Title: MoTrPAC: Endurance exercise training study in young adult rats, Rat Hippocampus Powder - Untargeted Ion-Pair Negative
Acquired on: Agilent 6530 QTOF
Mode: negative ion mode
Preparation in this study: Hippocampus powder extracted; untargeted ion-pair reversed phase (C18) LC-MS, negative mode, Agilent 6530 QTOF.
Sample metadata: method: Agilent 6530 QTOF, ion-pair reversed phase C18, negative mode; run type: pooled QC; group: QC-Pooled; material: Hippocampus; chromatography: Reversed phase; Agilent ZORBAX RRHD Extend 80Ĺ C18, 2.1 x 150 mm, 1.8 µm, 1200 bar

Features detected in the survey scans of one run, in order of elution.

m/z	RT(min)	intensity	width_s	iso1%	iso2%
970.033	8.67	1.7e3	8	-	-
611.005	8.67	1.6e3	8	-	-
920.033	8.67	1.3e3	7	-	-
1011.310	8.68	2.4e3	10	70	-
879.039	8.68	1.9e3	7	-	-
130.945	8.68	1.7e3	16	-	-
600.988	8.68	1.4e3	12	-	-
693.009	8.68	1.2e3	5	-	-
61.989	8.70	4.5e3	25	-	-
1096.288	8.71	1.2e3	10	77	-
306.077	8.73	1.1e3	11	-	-
983.994	8.75	3.7e3	28	-	-
506.157	8.76	2.4e3	8	37	-
608.100	8.76	1.0e3	5	-	-
517.286	8.78	2.5e3	7	39	-
463.010	8.81	1.1e3	16	-	-
59.014	8.83	1.6e3	14	-	-
115.004	8.91	1.1e3	8	-	-
682.181	8.95	1.6e3	3	-	-
675.109	8.95	1.4e3	4	-	-
601.308	8.96	4.0e3	6	38	-
328.046	8.96	1.7e3	4	-	-
962.182	8.98	4.1e3	5	43	-
1002.171	8.98	3.9e3	4	52	23
677.092	8.98	3.2e3	3	-	-
671.081	8.98	2.9e3	8	-	-
306.077	8.98	2.9e3	8	-	-
1024.152	8.98	2.5e3	3	-	-
984.165	8.98	2.0e3	7	-	-
734.067	8.98	1.9e3	14	-	-
762.068	8.98	1.8e3	12	-	-
996.177	8.98	1.6e3	11	-	-
753.084	8.98	1.6e3	12	-	-
844.359	9.00	2.9e3	10	-	-
740.087	9.00	1.6e3	14	31	-
1112.734	9.00	1.2e3	9	-	-
950.189	9.00	1.0e3	5	-	-
974.205	9.01	1.3e3	12	-	-
928.212	9.01	1.3e3	9	-	-
1118.305	9.01	1.2e3	5	-	-
802.311	9.01	1.1e3	9	-	-
1090.751	9.01	1.1e3	9	126	-
482.104	9.01	1.0e3	7	-	-
951.189	9.03	1.2e3	6	-	-
652.170	9.06	1.7e3	9	-	-
917.217	9.06	1.6e3	5	60	-
731.102	9.06	1.3e3	14	-	-
948.173	9.06	1.1e3	9	-	-
261.073	9.08	3.8e3	7	-	-
667.064	9.08	3.4e3	10	34	59
275.089	9.08	2.4e3	6	-	-
1166.277	9.08	1.3e3	7	73	-
928.714	9.08	1.2e3	8	58	-
939.201	9.08	1.1e3	13	112	-
561.312	9.10	2.7e3	5	43	-
773.198	9.10	2.4e3	7	-	-
657.108	9.10	1.9e3	11	-	-
661.128	9.10	1.6e3	8	-	-
672.075	9.10	1.3e3	11	-	-
845.360	9.10	1.2e3	11	-	-
947.184	9.10	1.2e3	10	-	-
247.058	9.11	2.7e3	7	-	-
1007.240	9.11	1.8e3	6	39	46
881.191	9.11	1.8e3	5	29	-
303.120	9.11	1.2e3	7	-	-
1102.742	9.11	1.2e3	9	-	-
903.173	9.11	1.2e3	5	45	-
1188.255	9.11	1.1e3	4	-	-
975.205	9.11	1.1e3	12	-	-
733.048	9.11	1.0e3	11	-	-
395.088	9.13	1.1e3	7	-	-
1097.253	9.15	2.7e3	5	55	41
1119.234	9.15	1.7e3	4	53	38
117.020	9.16	3.2e3	8	-	-
279.009	9.16	1.9e3	6	-	-
1148.218	9.16	1.5e3	5	47	-
397.035	9.20	1.4e3	7	-	-
860.130	9.20	1.3e3	9	-	-
1169.235	9.20	1.1e3	8	-	-
629.134	9.21	2.7e3	7	22	-
304.061	9.21	2.3e3	6	-	-
958.141	9.21	1.7e3	4	-	-
747.102	9.21	1.2e3	5	-	-
1071.165	9.21	1.0e3	6	-	-
1076.155	9.23	4.2e3	5	-	-
866.141	9.23	3.9e3	8	37	-
768.127	9.23	2.9e3	8	-	-
1054.171	9.23	2.8e3	5	-	-
501.032	9.23	1.5e3	4	-	-
564.063	9.23	1.4e3	7	-	-
289.995	9.23	1.4e3	4	-	-
979.163	9.23	1.3e3	5	-	-
984.997	9.23	1.2e3	12	-	-
887.100	9.25	3.9e3	6	-	-
236.023	9.25	3.5e3	6	-	-
676.064	9.25	3.5e3	6	-	-
1077.175	9.25	3.3e3	7	37	-
1098.134	9.25	3.1e3	5	-	-
557.092	9.25	2.5e3	8	-	-
443.046	9.25	2.3e3	5	-	-
909.083	9.25	2.1e3	6	-	-
1120.116	9.25	2.0e3	3	50	-
790.108	9.25	1.6e3	7	-	-
1099.154	9.25	1.5e3	7	-	-
761.041	9.25	1.4e3	5	-	-
1001.144	9.25	1.3e3	4	-	-
648.309	9.25	1.3e3	8	-	-
528.023	9.25	1.1e3	6	-	-
1142.100	9.25	1.0e3	5	-	-
645.333	9.26	4.3e3	7	27	-
1035.211	9.26	4.2e3	6	40	-
1117.127	9.26	1.1e3	4	-	-
1073.168	9.26	1.0e3	7	-	-
868.139	9.28	4.7e3	4	-	-
931.134	9.28	2.4e3	4	-	-
1101.155	9.28	1.7e3	4	49	-
953.121	9.28	1.7e3	8	-	-
890.121	9.28	1.5e3	6	50	-
1095.149	9.28	1.5e3	4	-	-
862.128	9.28	1.4e3	4	-	-
1048.122	9.30	3.9e3	4	-	-
1070.103	9.30	2.6e3	6	-	-
322.045	9.30	2.6e3	5	-	-
720.100	9.30	2.3e3	4	17	-
717.124	9.30	2.1e3	4	-	-
1026.141	9.30	1.9e3	4	-	-
605.339	9.31	4.9e3	5	-	-
820.046	9.31	3.3e3	4	-	-
973.113	9.31	1.4e3	5	-	-
1009.100	9.31	1.1e3	4	-	-
689.047	9.33	4.2e3	5	-	-
672.007	9.33	4.0e3	4	-	-
669.033	9.33	1.9e3	4	-	-
650.026	9.33	1.5e3	4	-	-
934.092	9.33	1.1e3	11	-	-
951.131	9.33	1.0e3	9	66	-
133.014	9.35	2.8e3	4	-	-
839.091	9.35	2.3e3	10	-	-
1177.196	9.35	2.0e3	9	45	-
1197.052	9.35	1.6e3	9	-	-
1169.052	9.35	1.4e3	6	-	-
685.005	9.35	1.3e3	5	-	-
912.110	9.35	1.2e3	13	-	-
1191.035	9.35	1.1e3	5	-	-
1054.017	9.36	2.4e3	5	-	-
330.046	9.36	2.4e3	4	-	-
726.031	9.36	1.1e3	11	-	-
664.973	9.38	1.9e3	5	-	-
810.168	9.38	1.8e3	4	-	-
1010.077	9.38	1.3e3	6	41	-
1178.114	9.38	1.2e3	7	-	-
778.047	9.40	2.6e3	8	-	-
994.117	9.41	3.2e3	8	36	-
975.103	9.41	1.3e3	9	-	-
819.072	9.43	4.0e3	8	-	-
643.117	9.43	2.8e3	8	30	-
580.056	9.43	2.4e3	10	-	-
732.067	9.43	2.0e3	7	-	-
1096.046	9.43	1.5e3	14	-	-
800.032	9.43	1.3e3	8	-	-
742.114	9.45	2.7e3	7	28	-
346.056	9.45	2.5e3	26	-	-
1016.098	9.45	2.5e3	9	39	-
841.058	9.45	2.2e3	7	-	-
1038.083	9.45	2.0e3	11	39	-
1096.051	9.45	1.7e3	11	-	-
975.116	9.45	1.4e3	13	-	-
931.162	9.46	3.0e3	5	27	-
953.136	9.46	2.2e3	11	57	-
755.106	9.46	1.0e3	5	-	-
302.099	9.48	4.4e3	7	22	-
521.105	9.48	3.5e3	11	27	-
499.129	9.48	2.5e3	7	-	-
782.141	9.48	2.4e3	10	54	-
543.087	9.51	1.6e3	13	-	-
1044.095	9.51	1.5e3	14	-	-
718.141	9.51	1.5e3	6	-	-
998.097	9.51	1.2e3	7	59	-
1028.105	9.53	4.0e3	5	-	-
1000.111	9.53	3.4e3	5	47	-
387.043	9.53	2.9e3	13	-	-
907.073	9.53	1.8e3	6	53	-
130.051	9.53	1.7e3	15	-	-
759.115	9.53	1.6e3	10	46	-
546.106	9.53	1.5e3	11	-	-
1026.097	9.53	1.4e3	6	48	-
435.119	9.53	1.3e3	9	-	-
481.050	9.53	1.2e3	6	-	-
505.061	9.53	1.2e3	6	-	-
937.149	9.53	1.1e3	7	-	-
688.059	9.53	1.1e3	7	-	-
1004.116	9.55	2.9e3	6	49	-
612.065	9.55	2.3e3	7	38	-
409.020	9.55	1.4e3	8	-	-
905.130	9.55	1.4e3	11	-	-
1177.153	9.55	1.3e3	6	-	-
1020.098	9.55	1.2e3	7	60	-
929.053	9.55	1.1e3	4	-	-
976.116	9.55	1.1e3	10	-	-
686.123	9.56	4.4e3	8	26	-
415.035	9.56	2.9e3	9	-	-
653.078	9.56	2.9e3	5	-	-
740.117	9.56	1.3e3	8	-	-
708.103	9.56	1.1e3	10	-	-
1040.058	9.56	1.0e3	9	-	-
456.049	9.58	4.6e3	4	-	-
649.365	9.58	2.7e3	7	43	-
675.059	9.58	1.9e3	6	-	-
478.030	9.58	1.8e3	4	-	-
450.032	9.58	1.3e3	6	-	-
88.041	9.58	1.3e3	17	-	-
673.053	9.58	1.3e3	5	-	-
610.058	9.58	1.1e3	7	-	-
273.967	9.58	1.1e3	7	-	-
777.076	9.61	4.7e3	5	30	12
1169.128	9.61	1.8e3	5	-	-
1147.150	9.61	1.8e3	8	62	-
1191.108	9.61	1.5e3	8	48	-
974.108	9.61	1.3e3	4	-	-
415.096	9.61	1.2e3	8	-	-
862.055	9.61	1.1e3	5	-	-
736.361	9.63	3.3e3	6	-	-
1183.079	9.63	2.9e3	7	34	-
497.102	9.63	2.0e3	6	38	-
1177.069	9.63	1.9e3	4	-	-
961.083	9.63	1.7e3	7	-	-
662.048	9.63	1.7e3	6	-	-
799.059	9.63	1.4e3	4	-	-
392.114	9.63	1.3e3	7	-	-
927.108	9.63	1.2e3	10	79	-
985.003	9.63	1.2e3	6	-	-
906.125	9.63	1.1e3	6	-	-
687.050	9.65	4.6e3	7	-	-
810.049	9.65	3.8e3	4	41	22
834.089	9.65	3.6e3	6	-	-
856.069	9.65	3.5e3	5	-	-
1084.090	9.65	2.1e3	6	-	-
832.031	9.65	2.0e3	5	36	-
878.052	9.65	1.8e3	5	-	-
682.128	9.65	1.5e3	13	-	-
1106.072	9.65	1.3e3	5	-	-
1170.214	9.65	1.1e3	7	-	-
382.101	9.66	4.4e3	7	20	-
917.123	9.66	1.3e3	5	-	-
963.152	9.66	1.1e3	6	-	-
939.107	9.66	1.1e3	6	-	-
639.043	9.66	1.1e3	9	-	-
1045.051	9.68	4.5e3	6	34	15
207.015	9.68	3.7e3	8	-	-
1108.089	9.68	2.2e3	7	46	-
718.041	9.68	2.0e3	7	30	-
138.971	9.68	1.4e3	6	-	-
968.044	9.68	1.4e3	10	-	-
1067.033	9.68	1.3e3	7	-	-
548.982	9.68	1.1e3	7	-	-
907.024	9.70	4.4e3	6	39	-
962.068	9.70	3.9e3	6	-	-
135.030	9.70	2.6e3	8	-	-
672.020	9.70	1.8e3	6	-	-
929.006	9.70	1.8e3	5	40	-
1130.073	9.70	1.7e3	6	53	-
1152.051	9.70	1.2e3	5	-	-
801.078	9.70	1.1e3	5	-	-
275.017	9.70	1.0e3	7	-	-
846.019	9.71	4.7e3	6	39	-
984.041	9.71	3.5e3	4	50	14
868.002	9.71	3.3e3	5	28	-
146.966	9.71	1.9e3	5	-	-
526.997	9.71	1.8e3	4	-	-
160.044	9.71	1.4e3	4	-	-
424.977	9.71	1.2e3	5	-	-
504.077	9.73	3.1e3	6	27	-
678.095	9.73	2.5e3	7	28	-
696.365	9.73	2.3e3	6	32	-
464.000	9.73	2.1e3	6	-	-
716.109	9.73	1.4e3	5	-	-
806.997	9.73	1.3e3	8	-	-
487.973	9.73	1.3e3	5	-	-
137.037	9.75	1.5e3	4	-	-
1185.089	9.76	3.1e3	5	33	-
59.015	9.76	2.6e3	8	-	-
678.015	9.76	1.8e3	5	-	-
369.275	9.76	1.4e3	7	33	-
195.992	9.76	1.2e3	5	-	-
656.031	9.76	1.1e3	8	-	-
930.476	9.76	1.1e3	9	-	-
507.140	9.78	3.8e3	8	-	-
539.984	9.78	2.9e3	5	-	-
306.077	9.78	1.6e3	9	-	-
709.113	9.78	1.5e3	7	28	-
659.933	9.78	1.3e3	6	-	-
522.945	9.78	1.2e3	6	-	-
814.078	9.78	1.1e3	4	-	-
779.883	9.78	1.1e3	5	-	-
605.107	9.80	4.1e3	6	33	-
1079.930	9.80	2.2e3	4	-	-
620.020	9.81	4.9e3	7	28	-
777.412	9.81	4.1e3	6	34	-
1001.982	9.81	2.6e3	4	-	-
119.036	9.81	1.6e3	7	-	-
905.025	9.81	1.5e3	5	-	-
996.007	9.81	1.2e3	7	-	-
1009.993	9.83	3.3e3	6	25	-
806.046	9.83	3.0e3	4	-	-
696.142	9.83	2.7e3	9	36	-
1107.141	9.83	2.4e3	5	26	-
780.388	9.83	2.3e3	7	37	-
1180.028	9.83	2.0e3	6	38	-
1068.118	9.83	1.3e3	4	-	-
1146.045	9.85	3.5e3	4	40	27
1102.080	9.85	2.4e3	4	-	-
1104.053	9.85	1.8e3	7	-	-
1045.136	9.85	1.2e3	4	-	-
1048.075	9.86	2.9e3	4	-	-
820.916	9.86	2.4e3	5	-	-
1160.912	9.86	2.0e3	4	-	-
458.937	9.86	1.6e3	4	-	-
1138.930	9.86	1.5e3	4	-	-
1189.113	9.86	1.3e3	6	-	-
360.971	9.86	1.2e3	11	-	-
662.101	9.86	1.0e3	7	-	-
1113.126	9.88	4.8e3	8	40	15
720.011	9.88	2.8e3	7	-	-
722.948	9.88	2.7e3	8	-	-
863.987	9.88	2.5e3	5	-	-
782.018	9.88	2.3e3	10	-	-
907.952	9.88	2.1e3	5	-	-
545.974	9.88	2.0e3	10	-	-
737.417	9.88	1.9e3	9	46	-
1169.094	9.88	1.7e3	8	48	-
1010.133	9.88	1.4e3	5	-	-
641.205	9.88	1.4e3	7	-	-
1135.104	9.88	1.1e3	10	-	-
742.992	9.88	1.1e3	7	-	-
1084.925	9.88	1.1e3	6	-	-
1062.944	9.90	4.5e3	7	23	-
685.005	9.90	3.7e3	7	-	-
436.957	9.90	3.1e3	7	-	-
345.008	9.90	3.0e3	4	-	-
1046.983	9.90	1.8e3	6	-	-
1143.971	9.90	1.8e3	7	41	-
973.001	9.90	1.7e3	7	-	-
706.987	9.90	1.5e3	5	-	-
686.049	9.90	1.5e3	13	-	-
1056.934	9.90	1.4e3	5	-	-
542.070	9.90	1.2e3	8	-	-
951.140	9.90	1.1e3	9	-	-
594.063	9.90	1.1e3	11	-	-
781.035	9.91	3.5e3	9	-	-
912.075	9.91	2.7e3	7	38	-
1134.015	9.91	2.3e3	7	33	-
681.069	9.91	1.8e3	7	-	-
441.042	9.91	1.6e3	8	-	-
826.038	9.91	1.5e3	7	-	-
1161.933	9.91	1.4e3	7	-	-
951.019	9.91	1.3e3	6	-	-
794.020	9.91	1.1e3	7	-	-
999.110	9.93	4.4e3	7	35	-
740.393	9.93	2.4e3	7	30	-
905.963	9.93	2.3e3	6	-	-
1070.973	9.93	2.2e3	5	-	-
807.045	9.93	2.0e3	8	32	-
1021.086	9.93	1.3e3	12	-	-
773.085	9.93	1.1e3	14	-	-
538.001	9.93	1.1e3	9	-	-
1158.925	9.93	1.0e3	5	-	-
868.069	9.95	3.5e3	6	-	-
1158.007	9.95	3.2e3	6	37	-
530.007	9.95	2.4e3	10	21	-
368.999	9.95	2.2e3	6	-	-
1136.028	9.95	1.9e3	6	-	-
1171.962	9.95	1.5e3	9	-	-
739.005	9.95	1.1e3	7	-	-
1088.002	9.96	4.3e3	6	28	-
1120.027	9.96	2.5e3	6	47	-
1022.952	9.96	2.0e3	5	-	-
869.049	9.96	1.9e3	10	-	-
730.977	9.96	1.8e3	7	-	-
697.181	9.96	1.4e3	6	-	-
1179.988	9.96	1.3e3	6	-	-
1000.965	9.96	1.1e3	7	-	-
891.899	9.96	1.0e3	7	-	-
1109.986	9.98	4.3e3	5	-	-
1175.035	9.98	3.4e3	6	58	16
682.957	9.98	2.9e3	5	-	-
1197.018	9.98	2.9e3	6	50	-
824.414	9.98	2.7e3	9	-	-
821.439	9.98	2.5e3	8	61	-
818.010	9.98	2.4e3	7	-	-
1142.011	9.98	2.2e3	6	45	-
1131.967	9.98	1.9e3	5	-	-
891.007	9.98	1.6e3	9	46	-
532.982	9.98	1.5e3	16	-	-
831.964	9.98	1.5e3	9	-	-
1023.985	9.98	1.4e3	6	-	-
673.968	9.98	1.4e3	10	-	-
574.980	9.98	1.3e3	5	-	-
1132.994	9.98	1.2e3	8	-	-
893.900	9.98	1.2e3	8	-	-
980.934	9.98	1.2e3	7	-	-
